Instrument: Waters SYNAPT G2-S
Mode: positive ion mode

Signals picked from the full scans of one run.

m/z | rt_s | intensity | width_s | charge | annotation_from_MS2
769.471 | 96 | 5.9e3 | 30 | - |
806.566 | 101 | 6.9e6 | 18 | - | C46H80NO8P [M+H]+
782.566 | 101 | 3.5e6 | 18 | 1 |
784.579 | 101 | 1.7e6 | 14 | 1 |
780.550 | 101 | 5.5e5 | 14 | 1 |
792.549 | 101 | 2.6e5 | 14 | 1 |
790.535 | 101 | 1.9e5 | 14 | 1 |
796.581 | 101 | 4.6e4 | 21 | 1 |
814.622 | 101 | 4.1e4 | 18 | 1 |
778.534 | 101 | 3.2e4 | 14 | 1 |
824.552 | 101 | 1.7e4 | 18 | - |
818.507 | 101 | 6.5e3 | 18 | - |
770.604 | 101 | 4.5e3 | 23 | - |
772.623 | 101 | 3.4e3 | 27 | - |
758.566 | 105 | 5.7e6 | 18 | 1 | C42H81NO8P+
760.580 | 105 | 3.2e6 | 18 | 1 |
786.597 | 105 | 1.7e6 | 14 | 1 | C44H85NO8P+
764.519 | 105 | 5.4e5 | 18 | 1 |
768.550 | 105 | 4.8e5 | 18 | 1 |
756.551 | 105 | 3.6e5 | 14 | - |
766.533 | 105 | 2.4e5 | 18 | - |
732.550 | 105 | 1.6e5 | 18 | 1 |
740.520 | 105 | 1.5e5 | 47 | 1 | PE 36:4, C41H74NO8P [M+H]+
623.501 | 105 | 1.2e5 | 18 | 1 |
796.522 | 105 | 5.6e4 | 21 | 1 |
772.581 | 105 | 5.4e4 | 18 | 1 |
651.531 | 105 | 4.6e4 | 30 | 1 |
746.565 | 105 | 2.8e4 | 56 | 1 |
738.504 | 105 | 2.4e4 | 42 | 1 |
774.595 | 105 | 2.2e4 | 21 | - |
730.535 | 105 | 2.2e4 | 18 | 1 |
754.535 | 105 | 2.1e4 | 18 | 1 |
800.611 | 105 | 1.2e4 | 23 | - |
799.540 | 105 | 1.2e4 | 86 | 1 |
759.438 | 105 | 4.5e3 | 21 | - |
718.574 | 105 | 3.9e3 | 21 | - |
770.504 | 105 | 3.0e3 | 47 | - |
760.826 | 105 | 3.0e3 | 34 | - |
760.121 | 105 | 2.9e3 | 30 | - |
761.311 | 105 | 2.5e3 | 34 | - |
760.079 | 105 | 2.0e3 | 39 | - |
496.338 | 110 | 3.8e6 | 14 | - | LPC 16:0, C24H50NO7P [M+H]+
184.073 | 110 | 6.8e5 | 18 | 1 |
787.665 | 110 | 3.1e5 | 14 | - |
627.532 | 110 | 2.5e5 | 18 | 1 |
734.566 | 110 | 1.4e5 | 42 | 1 |
716.519 | 110 | 1.3e5 | 14 | 1 |
385.273 | 110 | 1.1e5 | 14 | - |
599.501 | 110 | 9.7e4 | 21 | 1 |
625.515 | 110 | 7.7e4 | 27 | 1 |
744.551 | 110 | 6.5e4 | 51 | 1 |
836.539 | 110 | 6.4e4 | 14 | - |
742.533 | 110 | 5.0e4 | 51 | 1 |
337.273 | 110 | 3.2e4 | 18 | - |
339.288 | 110 | 2.3e4 | 25 | - |
125.000 | 110 | 2.2e4 | 23 | - |
313.273 | 110 | 2.1e4 | 18 | - |
760.633 | 110 | 1.9e4 | 18 | - |
341.304 | 110 | 1.8e4 | 18 | - |
808.508 | 110 | 1.7e4 | 14 | 1 |
838.551 | 110 | 1.7e4 | 18 | - |
597.485 | 110 | 1.4e4 | 18 | - |
706.536 | 110 | 1.1e4 | 14 | - |
840.570 | 110 | 1.1e4 | 18 | - |
714.503 | 110 | 1.0e4 | 14 | - |
814.551 | 110 | 9.9e3 | 34 | - |
720.587 | 110 | 8.3e3 | 51 | - |
720.546 | 110 | 5.3e3 | 18 | - |
613.516 | 110 | 3.8e3 | 21 | - |
832.510 | 110 | 2.1e3 | 51 | - |
655.561 | 114 | 3.3e3 | 65 | - |
848.766 | 119 | 1.3e5 | 25 | 1 | TG 50:2, C53H98O6 [M+NH4]+
577.517 | 119 | 9.4e4 | 30 | 1 |
846.751 | 119 | 3.5e4 | 30 | 1 |
605.545 | 119 | 1.9e4 | 35 | - |
761.735 | 119 | 1.5e4 | 34 | - |
551.501 | 119 | 9.3e3 | 30 | - |
277.104 | 119 | 4.4e3 | 16 | - |
819.788 | 119 | 4.2e3 | 64 | 1 |
630.616 | 119 | 4.1e3 | 26 | - |
823.753 | 119 | 3.8e3 | 21 | - |
369.351 | 119 | 3.2e3 | 26 | - |
735.718 | 119 | 3.2e3 | 21 | - |
684.553 | 119 | 2.8e3 | 30 | 1 |
563.537 | 119 | 2.5e3 | 21 | - |
836.765 | 119 | 2.5e3 | 42 | - |
807.495 | 119 | 2.1e3 | 47 | - |
269.226 | 122 | 1.4e4 | 44 | 1 |
763.747 | 122 | 5.7e3 | 26 | 1 |
793.681 | 122 | 5.1e3 | 35 | 1 |
197.081 | 122 | 3.6e3 | 39 | - |
632.631 | 122 | 3.5e3 | 26 | - |
721.504 | 122 | 3.1e3 | 155 | - |
633.580 | 122 | 3.0e3 | 39 | - |
632.567 | 122 | 2.7e3 | 26 | - |
778.762 | 122 | 2.7e3 | 30 | - |
760.999 | 122 | 1.9e3 | 34 | - |
153.067 | 126 | 7.3e3 | 30 | - |
760.536 | 126 | 4.7e3 | 26 | - |
136.040 | 131 | 2.0e4 | 30 | 1 |
806.610 | 131 | 3.4e3 | 26 | - |
808.520 | 131 | 3.3e3 | 33 | - |
782.508 | 131 | 3.0e3 | 25 | - |
812.516 | 131 | 2.9e3 | 30 | - |
612.181 | 135 | 7.4e3 | 118 | 1 |
778.475 | 135 | 2.8e3 | 77 | - |
415.035 | 135 | 2.1e3 | 80 | - |
737.448 | 135 | 1.9e3 | 55 | - |
836.233 | 135 | 1.9e3 | 51 | - |
536.164 | 140 | 6.3e3 | 66 | 1 |
847.533 | 140 | 3.6e3 | 38 | - |
816.624 | 143 | 8.0e3 | 35 | - |
281.051 | 143 | 3.8e3 | 56 | - |
826.565 | 143 | 2.7e3 | 52 | - |
761.449 | 143 | 2.0e3 | 47 | - |
610.182 | 148 | 1.5e4 | 155 | 1 |
828.490 | 148 | 2.5e3 | 55 | - |
688.199 | 148 | 2.0e3 | 59 | - |
813.682 | 152 | 1.7e5 | 30 | 1 | SM 42:2;O2, C47H93N2O6P [M+H]+
785.650 | 152 | 2.5e4 | 30 | 1 |
811.665 | 152 | 1.8e4 | 30 | 1 |
799.667 | 152 | 1.0e4 | 30 | 1 |
773.650 | 152 | 9.0e3 | 30 | 1 |
829.717 | 152 | 2.2e3 | 55 | 1 |
787.666 | 156 | 1.6e5 | 30 | 1 |
815.696 | 156 | 1.1e5 | 30 | 1 | SM 42:1;O2, C47H95N2O6P [M+H]+
801.682 | 156 | 3.4e4 | 34 | 1 |
759.635 | 156 | 1.7e4 | 26 | 1 |
731.604 | 156 | 1.1e4 | 25 | 1 |
818.633 | 156 | 3.0e3 | 38 | 1 |
809.649 | 156 | 2.8e3 | 30 | 1 |
448.342 | 156 | 1.9e3 | 47 | - |
703.573 | 161 | 7.7e4 | 25 | 1 |
689.558 | 161 | 2.2e3 | 21 | - |
154.098 | 164 | 7.3e3 | 17 | - |
701.556 | 164 | 2.4e3 | 25 | - |
136.087 | 164 | 2.0e3 | 25 | - |
802.474 | 169 | 6.2e3 | 81 | - |
825.620 | 169 | 5.4e3 | 45 | 1 |
464.280 | 169 | 3.5e3 | 45 | - |
807.508 | 169 | 3.4e3 | 29 | - |
781.146 | 169 | 2.7e3 | 67 | - |
150.055 | 169 | 2.6e3 | 29 | - |
590.319 | 173 | 2.5e3 | 41 | - |
606.293 | 178 | 8.6e3 | 43 | 1 |
582.293 | 178 | 7.6e3 | 38 | 1 |
566.320 | 178 | 2.8e3 | 41 | 1 |
568.337 | 181 | 6.6e4 | 50 | 1 | LPC 22:6, C30H50NO7P [M+H]+
169.134 | 181 | 3.8e3 | 88 | - |
779.147 | 181 | 3.7e3 | 72 | 1 |
706.129 | 181 | 2.1e3 | 84 | - |
544.337 | 185 | 5.7e4 | 45 | 1 | C28H50NO7P [M+H]+
502.327 | 185 | 2.4e3 | 33 | 1 |
552.401 | 185 | 2.3e3 | 21 | 1 |
209.154 | 185 | 2.1e3 | 133 | - |
707.128 | 190 | 2.1e3 | 67 | 1 |
524.369 | 194 | 1.3e5 | 34 | 1 | LPC 18:0, C26H54NO7P [M+H]+
522.353 | 194 | 7.2e4 | 50 | 1 |
385.272 | 194 | 1.5e4 | 38 | 1 |
558.293 | 194 | 1.0e4 | 46 | 1 |
560.308 | 194 | 7.5e3 | 50 | 1 |
387.287 | 194 | 3.5e3 | 38 | 1 |
705.129 | 194 | 3.1e3 | 67 | - |
844.511 | 194 | 2.1e3 | 17 | - |
520.338 | 198 | 1.0e5 | 45 | 1 | LPC 18:2, C26H50NO7P [M+H]+
502.291 | 198 | 2.6e4 | 42 | 1 |
526.291 | 198 | 2.5e4 | 41 | 1 |
361.273 | 198 | 2.1e4 | 38 | 1 |
562.324 | 198 | 1.2e4 | 29 | 1 |
542.321 | 198 | 8.7e3 | 50 | 1 |
564.246 | 198 | 4.2e3 | 38 | 1 |
506.358 | 198 | 2.1e3 | 45 | 1 |
530.319 | 198 | 1.9e3 | 41 | - |
518.319 | 202 | 1.7e4 | 34 | 1 |
510.353 | 202 | 4.9e3 | 33 | 1 |
540.246 | 202 | 4.6e3 | 38 | 1 |
499.289 | 202 | 3.6e3 | 116 | - |
226.180 | 202 | 2.8e3 | 214 | - |
848.753 | 202 | 2.7e3 | 29 | - |
524.272 | 202 | 2.0e3 | 29 | 1 |
359.256 | 202 | 2.0e3 | 29 | - |
496.338 | 207 | 4.9e5 | 34 | 1 | LPC 16:0, C24H50NO7P [M+H]+
534.293 | 207 | 3.9e4 | 34 | 1 |
480.276 | 207 | 2.4e4 | 104 | 1 |
478.327 | 207 | 1.0e4 | 41 | 1 |
104.108 | 207 | 7.7e3 | 46 | - |
337.273 | 207 | 6.3e3 | 34 | 1 |
500.276 | 207 | 3.0e3 | 46 | 1 |
508.373 | 207 | 2.0e3 | 33 | - |
130.123 | 211 | 1.9e4 | 21 | 1 |
494.322 | 211 | 1.3e4 | 46 | 1 |
112.113 | 211 | 5.0e3 | 16 | - |
478.291 | 211 | 4.4e3 | 46 | 1 |
514.281 | 211 | 2.5e3 | 29 | - |
239.106 | 211 | 2.4e3 | 29 | - |
128.107 | 214 | 7.0e3 | 16 | - |
146.118 | 214 | 6.1e3 | 16 | 1 |
520.277 | 214 | 2.5e3 | 34 | - |
482.322 | 219 | 1.6e4 | 33 | 1 |
480.307 | 219 | 7.7e3 | 45 | 1 |
464.312 | 219 | 3.3e3 | 36 | 1 |
482.358 | 219 | 2.5e3 | 34 | 1 |
627.532 | 223 | 5.9e4 | 54 | 1 |
625.516 | 223 | 1.4e4 | 53 | 1 |
623.501 | 223 | 6.1e3 | 54 | 1 |
836.539 | 228 | 2.3e4 | 58 | 1 | PS 40:6, C46H78NO10P [M+H]+
651.531 | 228 | 7.2e3 | 58 | 1 |
704.577 | 228 | 2.0e3 | 24 | - |
597.486 | 228 | 2.0e3 | 58 | 1 |
268.104 | 231 | 4.4e4 | 24 | 1 |
136.062 | 231 | 4.1e4 | 29 | 1 |
599.501 | 231 | 1.7e4 | 54 | 1 |
114.067 | 231 | 1.7e4 | 20 | - |
454.292 | 231 | 1.6e4 | 33 | 1 | LPE 16:0, C21H44NO7P [M+H]+
812.540 | 231 | 1.6e4 | 58 | 1 |
313.273 | 231 | 5.0e3 | 41 | 1 |
436.281 | 231 | 5.0e3 | 37 | 1 |
492.247 | 231 | 2.5e3 | 37 | - |
142.086 | 236 | 5.0e3 | 25 | - |
810.524 | 236 | 3.2e3 | 49 | 1 |
834.524 | 236 | 2.3e3 | 51 | - |
808.509 | 240 | 5.9e3 | 46 | 1 |
302.196 | 240 | 2.7e3 | 24 | - |
765.526 | 240 | 1.9e3 | 54 | - |
575.501 | 243 | 1.0e4 | 61 | 1 |
601.516 | 243 | 8.8e3 | 58 | 1 |
784.508 | 243 | 2.7e3 | 58 | - |
310.147 | 248 | 5.8e3 | 41 | 1 |
166.072 | 248 | 5.7e3 | 24 | - |
146.118 | 248 | 4.2e3 | 24 | - |
814.547 | 248 | 3.4e3 | 71 | - |
194.154 | 248 | 3.4e3 | 179 | 1 |
835.528 | 248 | 3.2e3 | 49 | - |
254.117 | 248 | 2.7e3 | 29 | - |
604.537 | 252 | 2.3e3 | 49 | - |
516.297 | 256 | 9.8e3 | 99 | 1 |
498.287 | 256 | 9.8e3 | 116 | - |
554.252 | 256 | 6.9e3 | 104 | 1 |
533.323 | 256 | 6.8e3 | 75 | 1 |
592.208 | 256 | 4.2e3 | 90 | 1 |
337.252 | 256 | 3.9e3 | 44 | 1 |
576.234 | 256 | 3.4e3 | 87 | 1 |
538.278 | 256 | 2.8e3 | 87 | 1 |
209.132 | 256 | 2.1e3 | 71 | - |
462.266 | 260 | 2.6e4 | 46 | 1 |
116.107 | 260 | 1.3e4 | 32 | 1 |
305.303 | 260 | 4.5e3 | 284 | - |
802.243 | 260 | 2.6e3 | 107 | - |
110.035 | 268 | 1.8e4 | 29 | 1 |
119.036 | 268 | 1.8e4 | 29 | 1 |
652.334 | 268 | 3.3e3 | 20 | - |
137.095 | 268 | 2.8e3 | 20 | - |
120.020 | 268 | 2.4e3 | 25 | - |
810.591 | 268 | 2.3e3 | 54 | - |
137.046 | 272 | 7.6e5 | 29 | 1 |
130.123 | 277 | 5.8e3 | 25 | - |
112.113 | 277 | 3.5e3 | 25 | - |
159.028 | 277 | 3.4e3 | 33 | - |
311.039 | 277 | 3.2e3 | 33 | - |
705.129 | 277 | 2.5e3 | 41 | - |
160.076 | 280 | 9.7e3 | 22 | - |
799.245 | 280 | 8.4e3 | 116 | 1 |
332.331 | 285 | 3.3e4 | 280 | 1 |
360.362 | 285 | 5.6e3 | 285 | - |
175.002 | 285 | 5.5e3 | 37 | - |
240.232 | 285 | 2.8e3 | 151 | - |
240.102 | 289 | 8.6e4 | 20 | 1 | C15H14NO2+
260.185 | 289 | 7.7e3 | 45 | - |
166.073 | 297 | 3.7e3 | 20 | - |
758.219 | 301 | 2.4e4 | 89 | 1 |
684.200 | 301 | 1.9e4 | 185 | 1 |
832.237 | 301 | 1.4e4 | 176 | 1 |
377.145 | 306 | 3.1e3 | 24 | 1 |
848.771 | 306 | 2.0e3 | 45 | - |
686.199 | 314 | 9.8e3 | 185 | 1 |
334.134 | 314 | 2.2e3 | 22 | - |
316.211 | 317 | 1.8e4 | 32 | 1 |
160.134 | 322 | 1.2e4 | 20 | 1 |
208.170 | 322 | 9.7e3 | 268 | 1 |
234.963 | 322 | 3.6e3 | 29 | - |
284.331 | 322 | 2.5e3 | 273 | - |
768.548 | 322 | 2.3e3 | 49 | - |
787.668 | 326 | 2.7e3 | 33 | - |
174.149 | 326 | 2.5e3 | 29 | - |
802.242 | 329 | 2.4e3 | 57 | - |
138.055 | 334 | 1.4e4 | 20 | 1 |
217.104 | 334 | 2.8e3 | 231 | 1 |
305.107 | 334 | 2.6e3 | 24 | - |
246.170 | 342 | 3.9e4 | 29 | 1 |
187.097 | 342 | 4.0e3 | 29 | - |
762.210 | 346 | 2.1e3 | 37 | - |
116.107 | 351 | 7.0e3 | 20 | - |
355.262 | 351 | 4.9e3 | 37 | 1 |
230.248 | 354 | 2.1e3 | 255 | - |
373.273 | 354 | 2.1e3 | 29 | - |
146.118 | 358 | 4.1e3 | 25 | - |
611.256 | 358 | 2.0e3 | 25 | - |
290.159 | 363 | 1.4e4 | 24 | 1 |
385.273 | 363 | 7.9e3 | 20 | 1 |
302.195 | 363 | 5.4e3 | 29 | 1 |
173.129 | 363 | 2.5e3 | 29 | - |
361.273 | 366 | 4.9e4 | 17 | 1 |
659.256 | 366 | 1.3e4 | 21 | 1 |
570.281 | 366 | 1.0e4 | 17 | 1 |
621.301 | 366 | 9.4e3 | 21 | 1 |
643.283 | 366 | 6.5e3 | 21 | 1 |
546.280 | 366 | 5.8e3 | 21 | 1 |
363.288 | 366 | 5.1e3 | 33 | 1 |
681.239 | 366 | 3.8e3 | 17 | 1 |
269.225 | 366 | 3.7e3 | 25 | 1 |
697.211 | 366 | 3.7e3 | 25 | 1 |
608.236 | 366 | 2.3e3 | 20 | - |
603.290 | 371 | 1.2e4 | 25 | 1 |
295.122 | 371 | 6.3e3 | 21 | - |
251.133 | 371 | 6.2e3 | 17 | 1 |
281.106 | 374 | 3.4e4 | 20 | - |
237.117 | 374 | 2.4e4 | 20 | 1 |
526.311 | 374 | 9.3e3 | 17 | 1 |
337.273 | 374 | 6.7e3 | 20 | 1 |
178.043 | 374 | 4.6e3 | 17 | - |
508.301 | 374 | 3.1e3 | 17 | - |
137.046 | 379 | 8.2e5 | 20 | 1 |
583.321 | 379 | 3.1e4 | 15 | 1 |
269.088 | 379 | 1.9e4 | 20 | 1 |
119.036 | 379 | 1.8e4 | 20 | 1 |
110.035 | 379 | 1.7e4 | 20 | - |
341.304 | 379 | 1.7e4 | 20 | 1 |
159.028 | 379 | 1.0e4 | 24 | 1 |
559.149 | 379 | 9.7e3 | 20 | 1 | C20H24N8NaO10+
565.312 | 379 | 8.9e3 | 15 | 1 |
581.306 | 379 | 8.4e3 | 15 | 1 |
537.167 | 379 | 6.0e3 | 20 | 1 |
339.289 | 379 | 4.7e3 | 24 | 1 |
639.286 | 379 | 4.4e3 | 32 | 1 |
623.313 | 379 | 3.7e3 | 32 | - |
601.331 | 379 | 3.2e3 | 15 | - |
563.296 | 379 | 2.7e3 | 15 | - |
120.020 | 379 | 2.1e3 | 24 | - |
310.164 | 379 | 2.1e3 | 20 | - |
327.141 | 379 | 2.0e3 | 20 | - |
291.069 | 383 | 2.5e4 | 24 | 1 |
150.078 | 383 | 7.5e3 | 17 | - |
575.122 | 383 | 4.4e3 | 29 | 1 |
118.087 | 383 | 2.8e3 | 94 | - |
579.290 | 383 | 2.0e3 | 45 | 1 |
134.118 | 383 | 2.0e3 | 94 | - |
232.154 | 386 | 1.5e5 | 15 | 1 |
307.043 | 386 | 1.0e5 | 29 | 1 |
173.081 | 386 | 1.5e4 | 15 | - |
555.290 | 386 | 1.0e4 | 20 | 1 |
305.160 | 386 | 8.8e3 | 15 | - |
313.273 | 386 | 6.8e3 | 20 | 1 |
537.280 | 386 | 3.9e3 | 17 | - |
577.279 | 386 | 3.3e3 | 20 | 1 |
611.257 | 386 | 2.5e3 | 20 | 1 |
252.127 | 386 | 2.0e3 | 29 | - |
120.081 | 391 | 1.5e5 | 13 | 1 | C8H10N+
103.055 | 391 | 1.9e4 | 20 | - |
166.086 | 391 | 1.0e4 | 20 | 1 |
175.002 | 391 | 5.4e3 | 29 | - |
344.999 | 391 | 4.0e3 | 37 | 1 |
329.025 | 391 | 3.8e3 | 29 | - |
149.060 | 391 | 2.5e3 | 25 | - |
326.141 | 391 | 2.1e3 | 29 | - |
119.070 | 391 | 2.1e3 | 13 | - |
118.066 | 395 | 9.8e3 | 29 | - |
241.998 | 395 | 2.4e3 | 17 | - |
382.179 | 399 | 5.4e4 | 29 | 1 |
338.189 | 399 | 3.0e4 | 29 | 1 |
185.098 | 399 | 9.5e3 | 29 | 1 |
132.102 | 399 | 7.5e3 | 29 | 1 |
623.347 | 399 | 4.2e3 | 13 | - |
625.360 | 399 | 2.4e3 | 17 | - |
158.118 | 403 | 1.3e6 | 17 | 1 |
188.071 | 403 | 3.3e4 | 20 | 1 |
146.060 | 403 | 2.1e4 | 20 | 1 |
282.091 | 403 | 1.2e4 | 17 | 1 |
420.134 | 403 | 1.1e4 | 24 | 1 |
645.330 | 403 | 7.6e3 | 13 | 1 |
196.074 | 403 | 6.4e3 | 17 | - |
144.081 | 403 | 6.3e3 | 20 | - |
238.101 | 403 | 5.5e3 | 17 | - |
180.100 | 403 | 4.1e3 | 17 | - |
621.331 | 403 | 3.4e3 | 17 | - |
112.113 | 403 | 2.3e3 | 17 | - |
148.134 | 408 | 5.6e4 | 20 | 1 |
273.120 | 408 | 6.6e3 | 15 | - |
317.110 | 408 | 4.4e3 | 17 | - |
404.160 | 408 | 3.8e3 | 24 | 1 |
170.059 | 408 | 3.3e3 | 20 | - |
332.206 | 408 | 3.2e3 | 15 | - |
159.092 | 408 | 2.7e3 | 15 | - |
758.567 | 411 | 8.4e3 | 40 | 1 |
806.566 | 411 | 7.0e3 | 40 | 1 |
782.565 | 411 | 4.8e3 | 28 | 1 |
786.597 | 411 | 4.3e3 | 17 | 1 |
496.338 | 411 | 3.7e3 | 24 | 1 |
784.582 | 411 | 2.3e3 | 17 | 1 |
810.598 | 411 | 2.3e3 | 24 | 1 |
281.008 | 411 | 2.0e3 | 20 | - |
